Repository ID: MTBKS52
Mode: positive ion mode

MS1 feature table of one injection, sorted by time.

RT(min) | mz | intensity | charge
3.26 | 115.971 | 1.2e1 | -
3.29 | 156.971 | 1.3e1 | -
3.29 | 100.512 | 1.0e1 | -
3.32 | 159.972 | 1.3e1 | -
3.32 | 158.007 | 2.6e1 | -
3.33 | 265.159 | 1.5e1 | -
3.34 | 757.223 | 3.9e1 | -
3.34 | 115.965 | 1.3e1 | -
3.35 | 169.984 | 1.3e1 | -
3.35 | 227.181 | 9.1e0 | -
3.36 | 141.965 | 4.4e1 | -
3.37 | 111.022 | 2.9e1 | -
3.37 | 743.219 | 1.2e1 | -
3.38 | 743.204 | 9.1e0 | -
3.42 | 147.049 | 2.5e1 | -
3.42 | 111.986 | 1.4e1 | -
3.42 | 341.143 | 1.1e1 | -
3.42 | 110.021 | 1.0e1 | -
3.46 | 693.083 | 3.5e1 | -
3.47 | 112.016 | 1.3e1 | -
3.47 | 100.510 | 1.0e1 | -
3.48 | 169.978 | 1.5e1 | -
3.48 | 102.015 | 1.1e1 | -
3.49 | 110.018 | 1.3e1 | -
3.49 | 156.971 | 1.0e1 | -
3.52 | 171.994 | 1.3e1 | -
3.52 | 110.023 | 1.2e1 | -
3.54 | 130.014 | 1.3e1 | -
3.54 | 100.510 | 1.0e1 | -
3.55 | 117.093 | 2.3e1 | -
3.59 | 130.009 | 1.0e1 | -
3.59 | 634.072 | 3.3e1 | -
3.59 | 680.072 | 3.0e1 | -
3.60 | 436.180 | 4.7e1 | -
3.60 | 614.154 | 1.7e1 | -
3.61 | 186.958 | 4.2e1 | -
3.62 | 117.936 | 1.2e1 | -
3.64 | 100.510 | 1.0e1 | -
3.64 | 156.968 | 1.0e1 | -
3.66 | 727.207 | 3.1e1 | -
3.66 | 444.214 | 2.8e1 | -
3.66 | 450.119 | 1.5e1 | -
3.67 | 111.020 | 3.8e1 | -
3.67 | 449.113 | 2.8e1 | -
3.68 | 156.972 | 1.2e1 | -
3.70 | 243.056 | 2.4e1 | -
3.75 | 171.996 | 1.0e1 | -
3.75 | 112.017 | 1.5e1 | -
3.76 | 111.991 | 1.2e1 | -
3.77 | 112.963 | 1.1e1 | -
3.78 | 154.998 | 1.5e1 | -
3.78 | 159.973 | 1.2e1 | -
3.79 | 614.148 | 2.6e1 | -
3.79 | 112.021 | 1.7e1 | -
3.79 | 110.020 | 1.2e1 | -
3.80 | 680.076 | 4.7e1 | -
3.80 | 608.110 | 3.6e1 | -
3.80 | 681.085 | 3.5e1 | -
3.80 | 1214.220 | 3.2e1 | -
3.80 | 634.573 | 1.4e1 | -
3.80 | 757.202 | 1.2e1 | -
3.81 | 607.601 | 3.4e1 | -
3.81 | 675.083 | 1.8e1 | -
3.81 | 115.972 | 1.1e1 | -
3.81 | 407.165 | 1.3e1 | -
3.81 | 111.989 | 1.3e1 | -
3.81 | 114.972 | 1.1e1 | -
3.82 | 156.974 | 1.1e1 | -
3.84 | 681.071 | 2.0e1 | -
3.85 | 338.554 | 3.1e1 | 2
3.86 | 1215.216 | 3.4e1 | -
3.86 | 158.006 | 2.5e1 | -
3.86 | 608.608 | 2.5e1 | -
3.86 | 318.039 | 2.3e1 | -
3.86 | 633.066 | 1.1e1 | -
3.86 | 600.114 | 3.6e1 | 2
3.86 | 102.016 | 1.1e1 | -
3.87 | 1145.302 | 4.8e1 | -
3.87 | 620.092 | 9.1e0 | -
3.88 | 310.041 | 1.4e1 | -
3.89 | 625.172 | 2.0e1 | -
3.90 | 172.002 | 9.1e0 | -
3.91 | 115.967 | 9.1e0 | -
3.92 | 667.090 | 4.4e1 | -
3.92 | 209.159 | 3.6e1 | -
3.92 | 666.088 | 3.6e1 | -
3.92 | 663.069 | 1.5e1 | -
3.92 | 1221.336 | 3.6e1 | -
3.92 | 627.160 | 2.6e1 | -
3.92 | 1276.240 | 2.1e1 | -
3.92 | 662.064 | 1.6e1 | -
3.92 | 447.093 | 1.3e1 | -
3.92 | 334.051 | 1.1e1 | -
3.93 | 333.047 | 1.7e1 | -
3.93 | 112.018 | 1.6e1 | -
3.93 | 130.013 | 1.3e1 | -
3.93 | 100.509 | 9.6e0 | -
3.95 | 117.937 | 1.4e1 | -
3.95 | 102.013 | 1.1e1 | -
3.96 | 727.206 | 3.3e1 | -
3.96 | 640.273 | 1.9e1 | -
3.96 | 159.969 | 1.3e1 | -
3.97 | 186.963 | 4.6e1 | -
3.97 | 145.934 | 1.2e1 | -
3.97 | 757.210 | 3.2e1 | -
3.99 | 141.962 | 3.8e1 | -
3.99 | 227.098 | 1.5e1 | -
4.00 | 337.062 | 4.1e1 | -
4.00 | 114.977 | 1.2e1 | -
4.01 | 114.972 | 1.0e1 | -
4.02 | 111.985 | 1.6e1 | -
4.03 | 209.161 | 2.2e1 | -
4.03 | 111.020 | 3.1e1 | -
4.04 | 156.975 | 1.0e1 | -
4.05 | 619.081 | 3.2e1 | -
4.07 | 171.997 | 1.1e1 | -
4.08 | 293.071 | 3.4e1 | -
4.09 | 115.969 | 1.3e1 | -
4.09 | 194.512 | 1.0e1 | -
4.10 | 612.163 | 2.7e1 | -
4.10 | 595.166 | 2.3e1 | -
4.11 | 431.104 | 2.7e1 | -
4.13 | 151.043 | 4.7e1 | -
4.14 | 111.986 | 1.7e1 | -
4.14 | 169.980 | 1.4e1 | -
4.15 | 310.045 | 2.4e1 | -
4.16 | 591.617 | 4.2e1 | -
4.16 | 667.077 | 1.6e1 | -
4.17 | 330.554 | 4.3e1 | 2
4.17 | 110.021 | 1.2e1 | -
4.19 | 159.107 | 1.6e1 | -
4.21 | 141.964 | 4.4e1 | -
4.21 | 177.063 | 2.0e1 | -
4.24 | 186.961 | 3.3e1 | -
4.24 | 158.004 | 2.3e1 | -
4.25 | 611.157 | 2.1e1 | -
4.25 | 159.969 | 1.4e1 | -
4.26 | 169.983 | 1.3e1 | -
4.27 | 648.588 | 1.5e1 | -
4.27 | 100.510 | 1.0e1 | -
4.28 | 633.135 | 2.7e1 | -
4.28 | 946.167 | 2.4e1 | 1
4.28 | 449.110 | 2.2e1 | -
4.28 | 1214.308 | 1.4e1 | -
4.29 | 651.094 | 4.2e1 | -
4.29 | 529.050 | 3.6e1 | -
4.29 | 325.048 | 2.7e1 | -
4.29 | 646.092 | 1.8e1 | -
4.29 | 694.093 | 1.5e1 | -
4.29 | 738.082 | 1.4e1 | -
4.31 | 577.150 | 2.7e1 | -
4.32 | 158.008 | 2.4e1 | -
4.32 | 112.017 | 1.9e1 | -
4.33 | 182.975 | 1.0e1 | -
4.34 | 114.975 | 1.2e1 | -
4.35 | 579.166 | 1.8e1 | -
4.35 | 111.986 | 1.7e1 | -
4.36 | 741.214 | 3.7e1 | -
4.36 | 186.958 | 3.0e1 | -
4.37 | 593.153 | 1.3e1 | -
4.37 | 115.965 | 1.2e1 | -
4.37 | 147.050 | 1.1e1 | -
4.37 | 567.176 | 1.1e1 | -
4.39 | 197.086 | 2.4e1 | -
4.39 | 172.002 | 1.4e1 | -
4.39 | 593.166 | 1.3e1 | -
4.40 | 623.138 | 1.9e1 | -
4.41 | 664.085 | 2.5e1 | -
4.41 | 339.082 | 1.2e1 | -
4.41 | 1303.273 | 4.3e1 | -
4.41 | 840.128 | 3.6e1 | -
4.41 | 559.058 | 2.8e1 | -
4.42 | 624.162 | 2.3e1 | -
4.42 | 340.051 | 1.8e1 | -
4.43 | 219.107 | 3.1e1 | -
4.43 | 785.191 | 2.0e1 | -
4.43 | 682.164 | 1.0e1 | -
4.44 | 156.969 | 9.6e0 | -
4.45 | 579.173 | 3.7e1 | -
4.45 | 159.965 | 1.1e1 | -
4.46 | 128.953 | 4.7e1 | -
4.46 | 158.007 | 2.4e1 | -
4.46 | 468.237 | 1.0e1 | -
4.46 | 593.144 | 1.3e1 | -
4.48 | 737.085 | 2.0e1 | 3
4.48 | 169.988 | 1.3e1 | -
4.52 | 596.169 | 3.5e1 | -
4.52 | 184.989 | 9.1e0 | -
4.56 | 186.959 | 2.9e1 | -
4.56 | 117.940 | 1.2e1 | -
4.56 | 102.017 | 1.1e1 | -
4.57 | 565.156 | 1.2e1 | -
4.58 | 787.226 | 2.9e1 | -
4.60 | 114.970 | 1.3e1 | -
4.61 | 115.968 | 1.8e1 | -
4.61 | 581.165 | 1.2e1 | -
4.62 | 112.960 | 1.4e1 | -
4.65 | 158.007 | 2.9e1 | -
4.65 | 137.064 | 2.5e1 | -
4.65 | 566.263 | 1.9e1 | -
4.65 | 437.992 | 1.2e1 | -
4.66 | 544.095 | 9.2e0 | -
4.67 | 169.981 | 1.5e1 | -
4.67 | 172.001 | 1.2e1 | -
4.68 | 141.964 | 4.2e1 | -
4.68 | 186.963 | 4.0e1 | -
4.68 | 165.062 | 3.3e1 | -
4.68 | 289.994 | 2.5e1 | -
4.68 | 540.246 | 2.0e1 | -
4.68 | 375.006 | 1.8e1 | -
4.68 | 229.979 | 1.6e1 | -
4.68 | 280.064 | 1.4e1 | -
4.69 | 577.156 | 3.2e1 | -
4.69 | 332.161 | 1.5e1 | -
4.71 | 111.986 | 2.3e1 | -
4.72 | 158.006 | 2.3e1 | -
4.72 | 145.929 | 1.1e1 | -
4.74 | 141.962 | 3.8e1 | -
4.74 | 655.195 | 3.0e1 | -
4.75 | 114.972 | 1.5e1 | -
4.75 | 112.962 | 1.4e1 | -
4.75 | 171.996 | 1.3e1 | -
4.77 | 321.065 | 4.7e1 | -
4.77 | 578.163 | 1.5e1 | -
4.77 | 100.511 | 1.2e1 | -
4.77 | 159.968 | 9.1e0 | -
4.78 | 186.961 | 4.1e1 | -
4.79 | 112.019 | 1.9e1 | -
4.79 | 625.184 | 1.9e1 | -
4.79 | 130.010 | 1.4e1 | -
4.79 | 596.174 | 1.4e1 | -
4.80 | 111.988 | 2.2e1 | -
4.82 | 169.983 | 1.5e1 | -
4.83 | 577.163 | 3.8e1 | -
4.83 | 854.642 | 1.4e1 | -
4.83 | 758.032 | 1.3e1 | -
4.85 | 855.153 | 4.8e1 | -
4.85 | 678.101 | 3.5e1 | -
4.85 | 745.206 | 2.9e1 | -
4.85 | 857.144 | 1.2e1 | -
4.86 | 177.060 | 4.6e1 | -
4.86 | 763.188 | 2.1e1 | -
4.86 | 813.182 | 1.9e1 | 1
4.86 | 398.063 | 1.3e1 | -
4.86 | 333.091 | 1.2e1 | -
4.86 | 1597.374 | 1.1e1 | -
4.87 | 1594.338 | 4.4e1 | 1
4.87 | 649.094 | 3.2e1 | -
4.87 | 413.071 | 2.8e1 | -
4.87 | 825.635 | 1.1e1 | -
4.88 | 648.089 | 3.4e1 | -
4.88 | 798.670 | 2.3e1 | 2
4.88 | 829.133 | 1.6e1 | -
4.88 | 809.160 | 1.6e1 | -
4.88 | 914.114 | 1.3e1 | -
4.88 | 1210.249 | 1.1e1 | -
4.88 | 819.208 | 9.2e0 | -
4.90 | 158.011 | 2.7e1 | -
4.91 | 595.175 | 4.7e1 | -
4.91 | 158.005 | 2.5e1 | -
4.91 | 578.172 | 1.8e1 | -
4.92 | 156.976 | 1.7e1 | -
4.92 | 677.192 | 1.2e1 | -
4.93 | 115.965 | 1.4e1 | -
4.94 | 186.964 | 4.3e1 | -
4.95 | 169.984 | 1.6e1 | -
4.95 | 112.960 | 1.1e1 | -
4.96 | 111.989 | 2.0e1 | -
4.96 | 495.133 | 1.6e1 | -
4.97 | 581.149 | 1.4e1 | -
4.98 | 355.126 | 1.7e1 | -
4.98 | 110.020 | 1.7e1 | -
4.98 | 273.163 | 1.0e1 | -
4.99 | 145.933 | 1.8e1 | -
5.00 | 114.978 | 1.2e1 | -
5.01 | 671.196 | 3.4e1 | -
5.01 | 141.963 | 3.4e1 | -
5.03 | 115.970 | 2.2e1 | -
5.03 | 493.141 | 1.1e1 | -
5.03 | 738.141 | 1.1e1 | -
5.04 | 159.972 | 1.1e1 | -
5.05 | 655.192 | 3.9e1 | -
5.06 | 609.184 | 4.1e1 | -
5.06 | 595.171 | 3.4e1 | -
5.07 | 130.011 | 1.7e1 | -
5.07 | 169.985 | 1.6e1 | -
5.08 | 156.975 | 1.3e1 | -
5.09 | 115.966 | 1.3e1 | -
5.09 | 594.286 | 1.2e1 | -
5.11 | 478.120 | 1.9e1 | -
5.11 | 145.932 | 1.5e1 | -
5.11 | 112.960 | 1.3e1 | -
5.12 | 317.038 | 4.3e1 | -
5.12 | 102.016 | 9.1e0 | -
5.13 | 596.168 | 1.5e1 | -
5.13 | 117.941 | 1.0e1 | -
5.14 | 787.216 | 2.7e1 | -
5.15 | 115.968 | 1.6e1 | -
5.16 | 158.006 | 2.6e1 | -
5.16 | 594.276 | 2.3e1 | -
5.17 | 111.987 | 2.1e1 | -
5.18 | 110.022 | 1.8e1 | -
5.18 | 550.238 | 9.1e0 | -
5.20 | 154.996 | 1.6e1 | -
5.23 | 772.210 | 1.6e1 | -
5.23 | 112.018 | 2.2e1 | -
5.23 | 100.510 | 1.1e1 | -
5.24 | 401.172 | 2.2e1 | -
5.24 | 123.050 | 1.1e1 | -
5.26 | 891.195 | 4.1e1 | -
5.29 | 633.086 | 2.5e1 | -
5.29 | 130.016 | 1.3e1 | -
5.29 | 525.133 | 2.6e1 | -
5.30 | 1040.190 | 3.1e1 | -
5.30 | 757.199 | 2.6e1 | -
5.31 | 831.201 | 1.5e1 | -
5.31 | 159.968 | 1.3e1 | -
5.33 | 100.513 | 1.1e1 | -
5.33 | 139.995 | 1.0e1 | -
5.34 | 845.216 | 4.7e1 | -
5.34 | 114.973 | 1.5e1 | -
5.35 | 145.935 | 1.8e1 | -
5.35 | 195.143 | 1.4e1 | -
5.38 | 158.010 | 2.6e1 | -
5.38 | 102.015 | 1.1e1 | -
5.39 | 149.958 | 9.1e0 | -
5.40 | 771.220 | 1.0e1 | -
5.40 | 835.274 | 2.8e1 | -
5.40 | 100.510 | 1.2e1 | -
5.41 | 111.986 | 2.1e1 | -
5.42 | 110.019 | 1.7e1 | -
5.42 | 112.962 | 1.4e1 | -
5.43 | 130.014 | 1.4e1 | -
5.43 | 208.946 | 9.1e0 | -
5.44 | 169.982 | 2.3e1 | -
5.45 | 115.969 | 2.1e1 | -
5.45 | 741.212 | 9.1e0 | -
5.46 | 141.962 | 4.7e1 | -
5.47 | 158.009 | 1.9e1 | -
5.48 | 159.964 | 1.4e1 | -
5.48 | 771.236 | 1.2e1 | -
5.49 | 744.214 | 3.5e1 | -
5.51 | 495.158 | 2.3e1 | -
5.51 | 117.938 | 1.4e1 | -
5.51 | 236.945 | 1.1e1 | -
5.52 | 331.088 | 3.8e1 | -
5.52 | 771.223 | 2.5e1 | 1
5.52 | 156.977 | 1.3e1 | -
5.53 | 719.226 | 3.7e1 | -
5.54 | 182.980 | 2.0e1 | -
5.55 | 145.938 | 2.0e1 | -
5.55 | 114.968 | 1.1e1 | -
5.56 | 835.278 | 1.9e1 | -
5.56 | 159.969 | 1.5e1 | -
5.61 | 169.983 | 2.0e1 | -
5.63 | 145.935 | 1.5e1 | -
5.64 | 829.199 | 1.1e1 | -
5.66 | 599.309 | 3.0e1 | -
5.66 | 111.983 | 2.2e1 | -
5.66 | 114.975 | 1.7e1 | -
5.66 | 112.962 | 1.4e1 | -
5.67 | 158.007 | 2.2e1 | -
5.68 | 769.207 | 1.3e1 | -
5.69 | 303.892 | 9.9e0 | -
5.70 | 739.192 | 3.1e1 | -
5.71 | 493.133 | 1.7e1 | -
5.72 | 102.012 | 9.3e0 | -
5.72 | 126.958 | 1.3e1 | -
5.73 | 285.178 | 1.3e1 | -
5.74 | 110.020 | 2.0e1 | -
5.75 | 115.968 | 1.7e1 | -
5.77 | 169.983 | 1.7e1 | -
5.77 | 330.072 | 1.4e1 | -
5.79 | 580.136 | 2.1e1 | -
5.81 | 171.997 | 2.0e1 | -
5.83 | 130.013 | 1.4e1 | -
5.83 | 159.970 | 1.3e1 | -
5.83 | 1544.097 | 2.2e1 | -
5.84 | 468.257 | 1.3e1 | -
5.84 | 139.994 | 1.2e1 | -
5.84 | 102.015 | 9.1e0 | -
5.85 | 141.962 | 4.4e1 | -
5.86 | 130.009 | 1.4e1 | -
5.86 | 226.074 | 1.1e1 | -
5.90 | 139.041 | 3.2e1 | -
5.91 | 154.998 | 1.3e1 | -
5.91 | 232.981 | 1.2e1 | -
5.93 | 527.170 | 1.3e1 | -
5.94 | 358.143 | 3.0e1 | -
5.94 | 341.143 | 1.7e1 | -
5.94 | 154.994 | 1.6e1 | -
5.95 | 100.510 | 1.4e1 | -
5.95 | 115.971 | 1.3e1 | -
5.96 | 186.960 | 4.1e1 | -
5.96 | 241.887 | 1.0e1 | -
5.97 | 687.209 | 1.3e1 | -
5.99 | 111.522 | 1.1e1 | -
6.00 | 143.040 | 1.0e1 | -
6.01 | 111.986 | 2.7e1 | -
6.02 | 145.933 | 1.8e1 | -
